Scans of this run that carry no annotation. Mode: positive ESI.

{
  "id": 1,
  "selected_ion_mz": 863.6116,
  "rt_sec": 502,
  "mz": [863.609, 861.050, 861.548, 861.606, 859.587, 860.586, 860.548, 859.631, 860.053, 309.284, 101.094, 340.323, 430.389, 789.036, 860.651, 846.537, 363.174, 204.133, 307.265, 862.049, 282.133, 437.354],
  "intensity": [999, 95, 77, 58, 55, 53, 42, 40, 39, 30, 27, 27, 26, 24, 21, 19, 18, 17, 16, 16, 15, 15]
}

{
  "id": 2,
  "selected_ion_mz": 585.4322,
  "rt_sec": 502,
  "mz": [585.434, 558.035, 583.370, 583.420, 311.291, 583.481, 569.503, 583.328, 121.099, 339.329, 582.439, 210.113, 210.183, 582.378, 171.118, 554.365, 90.064, 188.072, 201.109, 302.250, 583.883, 102.066],
  "intensity": [999, 161, 84, 65, 52, 48, 35, 31, 30, 30, 30, 27, 26, 26, 25, 25, 24, 24, 24, 24, 24, 23]
}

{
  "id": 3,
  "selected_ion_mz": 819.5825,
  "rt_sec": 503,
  "mz": [819.580, 817.558, 184.069, 816.535, 309.282, 815.544, 815.628, 816.036, 816.712, 340.328, 815.692, 133.089, 818.021, 817.966, 284.265, 563.384, 816.095, 817.004, 816.628, 816.930, 311.281, 818.067],
  "intensity": [999, 102, 72, 62, 57, 47, 31, 31, 31, 30, 18, 17, 17, 15, 15, 15, 14, 14, 13, 13, 13, 12]
}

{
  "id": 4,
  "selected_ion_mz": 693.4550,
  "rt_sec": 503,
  "mz": [693.454, 691.478, 505.340, 690.480, 691.929, 211.094, 311.300, 690.529, 437.215, 379.339, 691.406, 309.273, 231.159, 339.328, 187.131, 661.114, 125.096, 225.164, 190.055, 209.085, 484.380, 283.161],
  "intensity": [999, 387, 187, 173, 117, 104, 104, 102, 74, 65, 60, 59, 57, 55, 54, 50, 45, 45, 44, 44, 44, 40]
}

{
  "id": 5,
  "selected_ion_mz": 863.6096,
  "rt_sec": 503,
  "mz": [863.607, 860.536, 859.595, 861.514, 860.594, 859.540, 861.612, 860.637, 861.565, 429.365, 862.053, 693.461, 430.381, 861.211, 431.375, 309.273, 432.377, 311.294, 860.084, 860.884, 509.324, 184.069],
  "intensity": [999, 174, 123, 116, 115, 102, 98, 94, 94, 88, 87, 70, 68, 68, 60, 57, 57, 56, 55, 52, 46, 43]
}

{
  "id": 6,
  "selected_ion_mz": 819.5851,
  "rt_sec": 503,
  "mz": [819.582, 816.061, 817.018, 817.578, 184.074, 816.526, 815.591, 815.517, 816.618, 309.277, 817.527, 339.321, 311.295, 817.995, 818.046, 161.135, 627.398, 429.373, 661.402, 177.108, 133.084, 117.104],
  "intensity": [999, 82, 71, 68, 58, 52, 47, 44, 43, 42, 39, 22, 21, 19, 15, 14, 13, 13, 13, 12, 12, 12]
}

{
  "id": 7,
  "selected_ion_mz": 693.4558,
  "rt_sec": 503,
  "mz": [693.456, 691.474, 505.350, 690.961, 184.074, 691.566, 671.016, 690.483, 311.294, 323.254, 211.091, 689.451, 690.429, 337.259, 690.917, 309.279, 81.033, 670.530, 689.940, 282.275, 438.245, 491.316],
  "intensity": [999, 241, 86, 69, 64, 61, 60, 59, 52, 52, 51, 41, 40, 37, 36, 35, 34, 34, 34, 32, 31, 30]
}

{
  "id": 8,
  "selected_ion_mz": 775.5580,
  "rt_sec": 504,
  "mz": [775.555, 773.531, 772.511, 772.992, 311.299, 772.007, 771.542, 773.988, 771.602, 309.276, 185.120, 340.334, 117.089, 339.326, 612.516, 175.135, 186.125, 277.214, 81.029, 123.081, 166.126, 214.137],
  "intensity": [999, 68, 40, 36, 26, 25, 23, 22, 21, 17, 15, 15, 15, 15, 15, 13, 12, 12, 11, 10, 10, 10]
}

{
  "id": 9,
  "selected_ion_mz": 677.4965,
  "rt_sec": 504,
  "mz": [677.493, 675.480, 675.427, 674.461, 184.072, 133.084, 311.294, 673.478, 551.365, 195.149, 675.900, 322.218, 200.099, 309.291, 395.209, 675.538, 365.773, 449.265, 339.330, 639.479, 171.063, 195.097],
  "intensity": [999, 176, 132, 83, 72, 62, 58, 51, 40, 38, 37, 37, 36, 35, 34, 31, 30, 29, 28, 27, 27, 27]
}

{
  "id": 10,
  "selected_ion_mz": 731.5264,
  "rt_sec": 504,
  "mz": [731.528, 729.530, 729.460, 728.499, 729.956, 117.091, 339.329, 340.325, 728.949, 133.083, 727.495, 727.979, 121.104, 485.329, 505.411, 728.576, 215.129, 241.170, 168.108, 606.358, 411.365, 337.234],
  "intensity": [999, 64, 51, 33, 26, 19, 18, 17, 17, 16, 16, 15, 15, 15, 14, 14, 13, 13, 13, 12, 12, 12]
}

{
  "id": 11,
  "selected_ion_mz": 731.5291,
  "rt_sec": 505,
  "mz": [731.527, 729.513, 729.463, 728.490, 311.296, 283.265, 729.990, 340.333, 309.275, 728.958, 728.584, 341.341, 199.133, 419.234, 177.115, 727.994, 727.454, 133.082, 167.060, 375.318, 423.366, 347.171],
  "intensity": [999, 68, 66, 23, 23, 22, 21, 19, 19, 15, 11, 11, 11, 10, 10, 10, 9, 8, 8, 8, 7, 7]
}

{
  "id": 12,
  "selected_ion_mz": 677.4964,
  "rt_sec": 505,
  "mz": [677.496, 674.453, 675.473, 675.930, 184.075, 309.281, 674.493, 323.265, 674.948, 239.127, 145.099, 439.249, 312.300, 675.339, 673.508, 171.068, 228.145, 189.088, 186.125, 311.293, 295.172, 225.114],
  "intensity": [999, 103, 89, 69, 45, 43, 42, 39, 36, 35, 29, 29, 27, 27, 27, 26, 26, 24, 24, 24, 22, 22]
}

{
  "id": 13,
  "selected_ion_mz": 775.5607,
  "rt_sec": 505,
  "mz": [775.557, 773.533, 771.511, 309.277, 771.563, 774.006, 772.016, 311.298, 772.500, 772.555, 773.009, 411.360, 325.282, 215.127, 307.257, 205.162, 199.136, 772.440, 617.428, 340.321, 117.090, 131.068],
  "intensity": [999, 183, 105, 80, 63, 63, 52, 52, 51, 51, 50, 48, 41, 41, 35, 33, 31, 30, 30, 29, 28, 27]
}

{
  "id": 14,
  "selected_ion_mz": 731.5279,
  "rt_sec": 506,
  "mz": [731.529, 729.492, 729.539, 728.583, 309.280, 177.107, 419.221, 728.450, 283.261, 727.983, 729.979, 409.337, 339.329, 89.057, 720.977, 169.056, 133.091, 521.381, 187.117, 703.816, 412.359, 441.321],
  "intensity": [999, 41, 31, 18, 16, 16, 14, 14, 13, 13, 12, 11, 11, 10, 9, 9, 9, 9, 8, 8, 8, 8]
}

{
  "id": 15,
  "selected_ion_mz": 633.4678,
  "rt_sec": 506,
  "mz": [633.469, 631.444, 89.058, 311.294, 631.378, 630.414, 109.100, 309.273, 630.939, 133.082, 631.893, 171.140, 209.063, 618.450, 193.125, 297.256, 493.359, 613.439, 433.276, 443.363, 195.097, 199.127],
  "intensity": [999, 112, 42, 35, 34, 33, 32, 30, 24, 23, 23, 22, 21, 19, 18, 18, 18, 18, 17, 17, 17, 17]
}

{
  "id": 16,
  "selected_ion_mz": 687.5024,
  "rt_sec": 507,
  "mz": [687.502, 685.501, 685.442, 684.487, 684.442, 683.933, 339.326, 375.200, 283.257, 685.959, 309.270, 403.244, 684.935, 175.129, 340.321],
  "intensity": [999, 42, 23, 18, 16, 8, 8, 7, 7, 6, 6, 6, 6, 5, 5]
}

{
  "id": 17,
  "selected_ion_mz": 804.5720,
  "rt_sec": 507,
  "mz": [801.571, 802.561, 184.074, 117.089, 215.142, 244.167, 803.022, 175.134, 233.176, 801.014, 302.205, 186.122, 802.017, 256.160, 331.229, 531.386, 389.259, 800.501, 801.679, 323.259, 309.280, 802.192],
  "intensity": [999, 564, 552, 486, 343, 323, 305, 254, 239, 231, 211, 155, 150, 140, 130, 122, 117, 114, 109, 107, 104, 104]
}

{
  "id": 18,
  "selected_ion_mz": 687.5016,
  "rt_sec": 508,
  "mz": [687.502, 685.496, 684.476, 309.279, 685.944, 429.251, 375.193, 684.938, 311.290, 683.946, 684.584, 683.460, 684.983, 283.262, 89.057, 227.124, 337.227, 482.361, 431.243, 643.483, 117.088, 685.333],
  "intensity": [999, 58, 38, 29, 23, 20, 15, 14, 14, 14, 14, 13, 12, 11, 11, 10, 10, 10, 10, 10, 10, 10]
}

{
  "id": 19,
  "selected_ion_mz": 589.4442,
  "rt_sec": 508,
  "mz": [589.442, 587.415, 558.024, 411.364, 586.414, 173.156, 586.051, 427.369, 117.095, 477.005, 87.043, 188.055, 283.263, 133.853, 138.056, 499.294, 191.068, 195.098, 196.990, 197.120, 226.080, 309.296],
  "intensity": [999, 215, 51, 47, 39, 36, 36, 32, 28, 27, 25, 24, 22, 21, 21, 21, 20, 20, 20, 20, 20, 20]
}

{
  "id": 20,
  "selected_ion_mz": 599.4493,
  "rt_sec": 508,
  "mz": [599.450, 597.450, 597.387, 560.504, 345.211, 597.299, 409.335, 582.564, 481.350, 596.391, 293.171, 372.345, 211.141, 323.338, 412.359, 556.835, 189.131, 590.768, 597.049, 221.081, 596.846, 402.209],
  "intensity": [999, 30, 25, 22, 17, 16, 15, 10, 10, 10, 9, 9, 8, 8, 8, 8, 7, 7, 7, 7, 7, 7]
}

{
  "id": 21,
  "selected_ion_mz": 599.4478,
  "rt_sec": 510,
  "mz": [599.449, 597.451, 597.411, 596.479, 596.406, 115.118, 560.494, 87.041, 187.149, 215.180, 243.045, 85.103, 350.356, 411.368, 189.111, 231.231, 322.162, 319.103, 270.221, 319.186, 341.304, 101.077],
  "intensity": [999, 46, 37, 19, 15, 13, 13, 12, 12, 12, 12, 11, 11, 11, 10, 10, 10, 10, 10, 10, 10, 9]
}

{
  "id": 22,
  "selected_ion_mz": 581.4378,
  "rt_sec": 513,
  "mz": [581.438, 579.377, 312.294, 368.365, 475.016, 135.118, 215.138, 367.355, 579.479, 565.448, 455.996, 111.084, 235.164, 151.078, 357.258, 349.269, 141.090, 424.347, 431.789, 579.869, 576.651, 149.096],
  "intensity": [999, 157, 119, 114, 110, 107, 107, 107, 98, 96, 94, 89, 87, 80, 78, 75, 73, 71, 71, 71, 68, 66]
}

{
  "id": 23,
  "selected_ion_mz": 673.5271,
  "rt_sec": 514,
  "mz": [673.521, 671.500, 670.473, 670.513, 417.211, 309.277, 671.923, 197.151, 208.135, 671.564, 209.066, 511.356, 271.829, 407.223, 259.208, 149.136, 185.146, 555.856, 85.094, 420.245, 608.474, 178.057],
  "intensity": [999, 283, 161, 123, 80, 67, 61, 51, 49, 48, 43, 43, 42, 42, 41, 40, 40, 40, 37, 37, 37, 34]
}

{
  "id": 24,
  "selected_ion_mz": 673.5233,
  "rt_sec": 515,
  "mz": [673.524, 671.500, 670.946, 670.502, 670.438, 671.917, 283.266, 657.442, 319.225, 168.164, 660.260, 437.334, 263.094, 381.737, 419.202, 217.192, 671.956, 311.297, 651.406, 670.601, 85.063, 135.108],
  "intensity": [999, 335, 78, 64, 62, 60, 50, 46, 38, 35, 35, 33, 31, 31, 31, 30, 30, 29, 29, 28, 27, 27]
}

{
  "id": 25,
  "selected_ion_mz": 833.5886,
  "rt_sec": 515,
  "mz": [831.534, 830.533, 831.586, 833.597, 829.582, 309.280, 215.144, 117.091, 175.134, 831.026, 829.639, 233.173, 829.536, 832.055, 244.177, 302.207, 99.078, 745.984, 273.182, 311.291, 830.653, 291.207],
  "intensity": [999, 772, 641, 554, 535, 517, 504, 436, 433, 433, 345, 330, 324, 308, 292, 290, 274, 233, 205, 205, 205, 196]
}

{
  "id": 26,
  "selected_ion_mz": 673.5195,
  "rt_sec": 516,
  "mz": [673.523, 671.507, 671.438, 411.367, 670.434, 671.789, 516.321, 670.527, 282.278, 365.140, 603.297, 670.207, 114.066, 417.233, 261.156, 381.360, 415.212, 215.145, 671.599, 279.172, 425.291, 529.782],
  "intensity": [999, 486, 147, 105, 85, 66, 63, 55, 53, 50, 50, 50, 49, 49, 48, 48, 48, 46, 46, 45, 45, 45]
}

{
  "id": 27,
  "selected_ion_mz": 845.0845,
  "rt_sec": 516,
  "mz": [845.085, 843.568, 842.544, 841.607, 842.104, 842.039, 842.611, 184.074, 841.578, 309.283, 843.116, 843.055, 538.304, 302.207, 553.309, 675.461, 759.518, 831.026, 843.437, 189.162, 310.282, 840.996],
  "intensity": [999, 298, 132, 116, 106, 95, 93, 90, 84, 76, 67, 59, 38, 37, 37, 37, 37, 37, 34, 34, 34, 34]
}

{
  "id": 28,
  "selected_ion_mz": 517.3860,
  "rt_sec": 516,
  "mz": [517.384, 233.118, 82.060, 201.137, 235.127, 234.822, 515.387, 236.138, 239.230, 515.445, 515.846, 205.135, 234.124, 491.243, 515.253, 157.098, 389.264, 206.144, 367.217, 403.792, 228.061, 471.106],
  "intensity": [999, 460, 100, 100, 100, 73, 73, 67, 62, 56, 56, 53, 53, 53, 53, 51, 51, 49, 49, 49, 47, 47]
}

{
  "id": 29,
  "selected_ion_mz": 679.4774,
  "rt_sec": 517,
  "mz": [679.475, 677.435, 676.927, 676.469, 423.233, 519.370, 309.278, 133.085, 677.955, 343.236, 312.288, 676.395, 420.251, 225.110, 177.121, 677.089, 175.134, 225.135, 343.292, 647.497, 157.100, 385.293],
  "intensity": [999, 139, 70, 62, 46, 43, 39, 37, 33, 29, 27, 27, 25, 24, 23, 23, 22, 20, 20, 20, 20, 20]
}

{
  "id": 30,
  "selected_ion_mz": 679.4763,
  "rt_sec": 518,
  "mz": [679.477, 677.492, 677.429, 311.295, 676.937, 423.235, 225.110, 676.977, 676.476, 224.162, 676.509, 385.306, 199.135, 519.362, 133.088, 677.935, 283.265, 508.799, 676.574, 465.250, 255.121, 675.938],
  "intensity": [999, 188, 148, 87, 85, 69, 66, 61, 60, 53, 53, 52, 46, 44, 43, 43, 40, 40, 40, 38, 37, 36]
}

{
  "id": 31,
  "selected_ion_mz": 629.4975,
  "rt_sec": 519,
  "mz": [629.495, 627.477, 411.362, 177.106, 455.380, 360.771, 379.394, 117.088, 159.119, 625.470, 425.018, 626.454, 626.922, 309.216, 426.826, 533.340, 115.114, 409.351, 625.878, 115.071, 253.277, 560.656],
  "intensity": [999, 140, 56, 42, 41, 35, 34, 33, 33, 31, 30, 30, 29, 29, 29, 28, 27, 27, 27, 26, 26, 26]
}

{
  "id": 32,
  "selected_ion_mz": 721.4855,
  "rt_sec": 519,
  "mz": [721.488, 719.473, 309.280, 718.985, 718.481, 505.345, 305.199, 463.222, 718.149, 283.269, 412.372, 495.341, 222.136, 184.069, 427.325, 718.546, 209.078, 245.177, 323.090, 684.500, 463.296, 141.128],
  "intensity": [999, 632, 168, 158, 140, 101, 98, 83, 77, 74, 72, 69, 62, 59, 59, 57, 56, 54, 54, 54, 53, 51]
}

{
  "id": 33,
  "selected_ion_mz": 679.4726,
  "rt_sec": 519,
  "mz": [679.478, 677.477, 677.444, 676.453, 309.281, 283.258, 184.072, 411.364, 676.391, 677.902, 311.297, 520.366, 655.984, 175.130, 310.276, 390.308, 569.411, 676.939, 445.307, 145.100, 199.141, 484.267],
  "intensity": [999, 272, 248, 117, 108, 82, 76, 76, 75, 73, 71, 65, 65, 63, 63, 63, 63, 63, 61, 60, 60, 60]
}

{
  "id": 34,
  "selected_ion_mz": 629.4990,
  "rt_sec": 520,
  "mz": [629.496, 627.480, 626.422, 427.360, 626.925, 627.414, 412.361, 209.080, 626.485, 309.276, 627.270, 280.166, 626.721, 627.909, 226.157, 411.364, 492.807, 99.082, 159.086, 117.105, 425.336, 475.301],
  "intensity": [999, 180, 50, 45, 44, 39, 34, 33, 33, 31, 30, 27, 25, 25, 22, 21, 21, 20, 19, 19, 19, 19]
}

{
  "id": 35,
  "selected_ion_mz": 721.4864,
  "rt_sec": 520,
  "mz": [721.488, 719.468, 718.474, 311.293, 282.270, 718.989, 233.172, 215.127, 664.562, 133.081, 384.331, 199.130, 422.215, 89.059, 718.551, 75.066, 117.068, 291.713, 353.210, 323.300, 717.489, 156.053],
  "intensity": [999, 470, 231, 222, 155, 111, 105, 99, 94, 88, 88, 84, 84, 82, 78, 73, 73, 73, 73, 71, 69, 67]
}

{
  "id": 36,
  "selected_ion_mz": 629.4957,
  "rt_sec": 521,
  "mz": [629.496, 627.488, 627.920, 433.247, 626.512, 627.247, 225.174, 81.061, 110.074, 429.383, 493.592, 606.423, 367.175, 287.141, 117.087, 310.196, 123.041, 190.916, 194.088, 273.209, 87.041, 198.132],
  "intensity": [999, 518, 67, 64, 62, 50, 47, 43, 42, 42, 40, 40, 38, 37, 36, 36, 32, 32, 32, 32, 31, 31]
}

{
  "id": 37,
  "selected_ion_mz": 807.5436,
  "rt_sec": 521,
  "mz": [807.552, 805.538, 804.529, 184.078, 803.542, 283.269, 727.465, 804.016, 805.642, 311.283, 279.229, 805.986, 786.543, 804.194, 805.004, 787.517, 309.273, 388.229, 437.267, 475.246, 133.089, 713.992],
  "intensity": [999, 506, 444, 298, 264, 211, 183, 183, 174, 164, 152, 143, 133, 130, 127, 124, 121, 118, 118, 118, 115, 112]
}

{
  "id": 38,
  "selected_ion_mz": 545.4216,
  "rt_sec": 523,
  "mz": [545.416, 261.147, 543.433, 146.118, 528.469, 542.482, 177.126, 129.051, 268.007, 377.216, 207.141, 430.381, 161.108, 287.941, 139.028, 243.212, 287.084, 361.180, 447.390, 245.222, 543.302, 543.354],
  "intensity": [999, 751, 150, 115, 111, 95, 92, 89, 89, 89, 86, 86, 83, 76, 73, 73, 73, 70, 70, 67, 67, 67]
}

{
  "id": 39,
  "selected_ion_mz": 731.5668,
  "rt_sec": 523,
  "mz": [731.562, 729.543, 729.477, 729.975, 728.568, 728.481, 283.268, 727.987, 728.985, 133.083, 729.733, 117.090, 225.183, 311.287, 728.792, 659.125, 670.964, 727.540, 299.209, 715.865, 89.058, 137.107],
  "intensity": [999, 385, 328, 324, 272, 164, 131, 128, 126, 99, 99, 85, 85, 83, 83, 81, 79, 79, 77, 76, 70, 68]
}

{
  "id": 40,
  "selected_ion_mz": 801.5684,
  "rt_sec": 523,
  "mz": [801.573, 311.294, 799.566, 799.520, 387.194, 184.067, 799.599, 309.280, 307.263, 798.542, 199.135, 797.542, 310.296, 349.184, 89.059, 799.000, 776.527, 799.060, 760.320, 798.071, 760.501, 233.195],
  "intensity": [999, 142, 120, 111, 105, 102, 102, 87, 71, 69, 63, 54, 53, 53, 51, 51, 46, 45, 44, 43, 42, 41]
}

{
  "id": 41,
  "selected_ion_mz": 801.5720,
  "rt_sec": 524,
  "mz": [801.573, 799.577, 798.532, 184.076, 797.577, 798.612, 115.072, 311.297, 800.002, 323.249, 325.271, 799.018, 99.077, 797.497, 283.262, 309.286, 265.181, 601.389, 635.389, 199.130, 731.514, 784.589],
  "intensity": [999, 71, 63, 50, 48, 39, 35, 34, 33, 32, 30, 27, 24, 24, 23, 22, 21, 20, 18, 18, 18, 18]
}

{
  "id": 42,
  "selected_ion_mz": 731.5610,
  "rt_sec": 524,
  "mz": [731.564, 729.535, 728.537, 728.490, 727.533, 728.578, 729.437, 728.979, 569.399, 727.857, 309.283, 283.267, 445.260, 133.102, 124.998, 310.310, 311.302, 134.091, 495.812, 270.789, 308.274, 532.351],
  "intensity": [999, 226, 155, 105, 102, 93, 90, 86, 62, 59, 55, 54, 54, 48, 47, 47, 47, 46, 46, 44, 44, 44]
}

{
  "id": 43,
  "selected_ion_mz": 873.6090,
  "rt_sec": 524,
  "mz": [873.607, 871.604, 871.567, 870.071, 871.664, 870.564, 869.595, 790.519, 870.696, 307.261, 872.065, 871.122, 871.070, 323.273, 771.460, 698.120, 789.999, 417.322, 265.110, 305.874, 792.017, 146.112],
  "intensity": [999, 483, 362, 300, 273, 255, 203, 186, 186, 171, 154, 149, 144, 126, 116, 114, 114, 92, 84, 82, 82, 79]
}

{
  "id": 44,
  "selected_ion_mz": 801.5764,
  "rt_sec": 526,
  "mz": [799.556, 801.565, 311.291, 797.586, 184.073, 309.277, 798.015, 800.011, 283.266, 798.613, 221.139, 472.310, 143.109, 798.501, 525.373, 715.508, 798.562, 164.126, 284.268, 153.026, 231.160, 435.310],
  "intensity": [999, 920, 222, 199, 133, 118, 115, 113, 91, 84, 77, 77, 75, 73, 67, 67, 66, 64, 64, 62, 62, 60]
}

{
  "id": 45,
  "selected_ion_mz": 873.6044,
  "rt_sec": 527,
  "mz": [873.607, 870.077, 869.570, 871.612, 870.579, 871.074, 307.267, 872.095, 871.130, 177.111, 311.292, 791.521, 309.280, 789.539, 871.028, 789.021, 870.938, 817.094, 108.085, 786.002, 404.246, 548.492],
  "intensity": [999, 389, 307, 278, 263, 81, 79, 79, 75, 74, 73, 72, 68, 64, 62, 48, 47, 43, 41, 40, 39, 39]
}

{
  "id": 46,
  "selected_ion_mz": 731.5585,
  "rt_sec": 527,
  "mz": [731.566, 729.545, 728.546, 728.464, 729.992, 447.298, 335.241, 177.086, 278.218, 729.396, 227.201, 729.943, 729.433, 227.158, 99.079, 439.342, 407.363, 689.930, 283.184, 574.939, 150.090, 224.141],
  "intensity": [999, 536, 140, 123, 83, 63, 57, 55, 48, 48, 47, 47, 46, 44, 43, 43, 42, 42, 41, 40, 39, 39]
}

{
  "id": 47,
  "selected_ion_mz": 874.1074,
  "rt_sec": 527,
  "mz": [874.107, 871.609, 872.605, 870.576, 871.084, 870.071, 870.647, 872.130, 275.202, 309.279, 788.491, 269.201, 790.527, 822.177, 790.024, 117.093, 871.520, 791.021, 791.500, 137.114, 869.592, 657.917],
  "intensity": [999, 454, 358, 140, 126, 110, 70, 60, 44, 39, 39, 37, 37, 37, 35, 35, 32, 32, 32, 31, 31, 30]
}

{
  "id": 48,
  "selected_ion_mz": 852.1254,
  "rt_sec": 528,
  "mz": [848.058, 117.090, 175.134, 848.588, 309.280, 850.547, 849.057, 291.216, 849.573, 850.608, 233.178, 115.073, 768.512, 769.027, 310.283, 693.496, 262.198, 99.080, 847.566, 681.501, 808.013, 850.039],
  "intensity": [999, 636, 492, 486, 474, 403, 370, 342, 336, 336, 318, 272, 257, 250, 241, 238, 192, 177, 168, 162, 159, 153]
}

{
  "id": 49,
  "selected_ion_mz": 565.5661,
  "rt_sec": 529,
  "mz": [310.310, 565.570, 282.282, 309.325, 327.336, 311.315, 281.297, 563.432, 299.303, 283.283, 137.105, 328.348, 319.195, 563.355, 562.554, 283.247, 310.269, 562.409, 153.091, 108.085, 175.143, 83.085],
  "intensity": [999, 939, 622, 328, 251, 234, 213, 157, 127, 94, 91, 82, 78, 65, 63, 59, 59, 58, 56, 51, 51, 49]
}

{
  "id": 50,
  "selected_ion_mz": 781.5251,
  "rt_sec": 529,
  "mz": [781.514, 779.556, 283.260, 779.506, 780.006, 777.560, 307.260, 778.019, 779.000, 309.279, 778.520, 243.156, 171.136, 306.256, 310.208, 733.861, 166.138, 186.117, 521.399, 310.281, 699.950, 115.074],
  "intensity": [999, 480, 351, 336, 324, 318, 263, 250, 238, 214, 180, 177, 171, 141, 134, 131, 122, 122, 119, 116, 116, 110]
}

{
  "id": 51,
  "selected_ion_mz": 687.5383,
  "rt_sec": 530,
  "mz": [687.538, 685.518, 283.262, 227.206, 309.276, 684.490, 133.084, 685.388, 340.330, 429.262, 425.784, 447.347, 151.111, 685.966, 317.177, 215.134, 595.837, 131.067, 680.461, 554.382, 327.128, 345.201],
  "intensity": [999, 243, 56, 51, 50, 49, 44, 41, 36, 36, 34, 34, 33, 33, 32, 30, 30, 28, 28, 26, 24, 24]
}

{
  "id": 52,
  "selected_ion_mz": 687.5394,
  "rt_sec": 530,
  "mz": [687.538, 685.520, 685.483, 133.085, 450.748, 399.307, 81.027, 685.653, 283.258, 305.862, 684.474, 685.404, 403.243, 685.358, 684.446, 409.244, 227.109, 588.602, 685.120, 99.115, 400.322, 404.255],
  "intensity": [999, 354, 158, 50, 45, 42, 41, 38, 37, 37, 36, 36, 35, 34, 29, 27, 26, 26, 26, 25, 25, 25]
}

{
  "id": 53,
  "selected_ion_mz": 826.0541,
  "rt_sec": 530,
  "mz": [826.043, 309.278, 824.542, 822.528, 101.059, 824.073, 184.082, 215.128, 823.074, 236.151, 822.640, 266.172, 823.583, 333.336, 746.508, 746.999, 824.017, 822.065, 245.230, 311.289, 777.638, 821.600],
  "intensity": [999, 585, 551, 308, 299, 210, 171, 171, 160, 157, 157, 151, 148, 143, 143, 143, 143, 129, 123, 120, 118, 118]
}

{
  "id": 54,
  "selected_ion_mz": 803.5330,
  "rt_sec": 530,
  "mz": [803.531, 309.279, 801.578, 801.514, 800.525, 799.553, 801.819, 799.983, 283.263, 312.283, 801.059, 184.073, 441.400, 699.731, 387.210, 800.567, 323.261, 722.429, 777.546, 800.652, 723.989, 311.290],
  "intensity": [999, 634, 409, 172, 164, 158, 120, 109, 107, 101, 101, 93, 89, 87, 85, 85, 83, 81, 81, 81, 79, 77]
}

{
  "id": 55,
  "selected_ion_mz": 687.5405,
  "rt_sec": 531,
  "mz": [687.536, 685.521, 684.498, 684.418, 309.275, 184.069, 207.075, 683.489, 685.958, 684.939, 307.256, 234.835, 277.262, 387.895, 505.298, 190.912, 424.343, 670.382, 179.179, 355.078, 499.298, 493.359],
  "intensity": [999, 339, 76, 42, 39, 36, 34, 34, 33, 29, 27, 27, 27, 26, 25, 24, 24, 24, 24, 24, 24, 23]
}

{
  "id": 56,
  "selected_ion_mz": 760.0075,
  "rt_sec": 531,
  "mz": [760.005, 757.524, 309.279, 758.491, 758.008, 311.296, 757.982, 756.507, 307.265, 310.282, 283.267, 756.555, 757.020, 501.287, 757.614, 133.083, 321.184, 256.160, 485.387, 757.720, 263.238, 705.095],
  "intensity": [999, 368, 318, 313, 184, 173, 164, 162, 158, 156, 149, 118, 94, 90, 83, 81, 77, 74, 74, 74, 72, 72]
}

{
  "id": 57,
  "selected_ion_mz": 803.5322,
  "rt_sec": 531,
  "mz": [803.536, 801.565, 309.279, 800.538, 801.003, 307.263, 799.578, 800.821, 800.593, 89.058, 215.127, 724.482, 175.136, 545.343, 122.100, 716.000, 521.382, 799.481, 283.261, 387.203, 229.143, 715.474],
  "intensity": [999, 567, 297, 224, 207, 148, 130, 103, 99, 93, 93, 92, 81, 73, 71, 71, 62, 62, 61, 61, 59, 59]
}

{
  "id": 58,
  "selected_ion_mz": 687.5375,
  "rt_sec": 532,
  "mz": [687.536, 685.516, 309.280, 685.463, 403.244, 684.446, 311.296, 283.258, 273.189, 684.502, 309.166, 685.335, 683.956, 197.117, 322.207, 401.250, 418.267, 99.043, 281.224, 286.241, 544.953, 293.188],
  "intensity": [999, 303, 88, 88, 51, 47, 41, 39, 39, 38, 36, 36, 31, 31, 30, 29, 26, 24, 24, 24, 23, 23]
}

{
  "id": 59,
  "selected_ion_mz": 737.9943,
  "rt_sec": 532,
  "mz": [737.999, 735.983, 309.275, 262.253, 735.537, 735.465, 250.256, 736.481, 299.064, 562.508, 281.053, 503.106, 565.374, 724.558, 369.295, 735.135, 415.039, 135.117, 307.269, 355.066, 283.262, 359.034],
  "intensity": [999, 583, 477, 397, 389, 290, 269, 269, 264, 229, 171, 162, 154, 152, 146, 138, 133, 130, 120, 120, 115, 115]
}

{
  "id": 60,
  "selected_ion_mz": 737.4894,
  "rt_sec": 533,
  "mz": [737.492, 735.465, 262.252, 307.262, 309.281, 735.525, 135.116, 724.567, 734.481, 562.527, 735.019, 544.504, 735.582, 585.396, 733.982, 529.417, 244.162, 251.197, 734.528, 283.265, 311.230, 656.861],
  "intensity": [999, 313, 173, 171, 157, 139, 111, 109, 100, 88, 83, 66, 66, 57, 57, 54, 52, 52, 52, 51, 51, 51]
}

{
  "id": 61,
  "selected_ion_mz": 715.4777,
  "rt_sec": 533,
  "mz": [715.479, 713.520, 713.960, 713.469, 309.278, 307.281, 712.462, 712.495, 283.264, 307.253, 703.985, 89.055, 546.353, 308.261, 109.065, 433.225, 311.346, 263.235, 405.233, 712.971, 489.002, 711.530],
  "intensity": [999, 880, 409, 241, 171, 148, 124, 122, 115, 113, 112, 108, 95, 81, 76, 74, 70, 68, 67, 67, 65, 63]
}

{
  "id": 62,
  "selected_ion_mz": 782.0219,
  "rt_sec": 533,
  "mz": [782.020, 780.511, 309.277, 779.530, 778.548, 780.023, 778.503, 310.289, 323.257, 307.267, 779.594, 184.075, 311.295, 89.058, 263.235, 501.303, 780.369, 233.184, 526.224, 309.328, 365.290, 780.179],
  "intensity": [999, 393, 361, 171, 140, 125, 123, 110, 110, 87, 81, 76, 76, 70, 65, 64, 59, 58, 58, 55, 55, 55]
}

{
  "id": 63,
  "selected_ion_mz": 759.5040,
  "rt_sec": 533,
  "mz": [759.507, 757.535, 309.283, 307.263, 311.292, 133.087, 756.493, 757.988, 283.262, 503.278, 209.149, 411.366, 757.005, 755.497, 756.570, 257.120, 757.797, 755.562, 682.351, 184.071, 308.268, 117.078],
  "intensity": [999, 267, 236, 115, 77, 62, 59, 59, 54, 44, 43, 41, 40, 38, 36, 35, 32, 32, 31, 29, 29, 28]
}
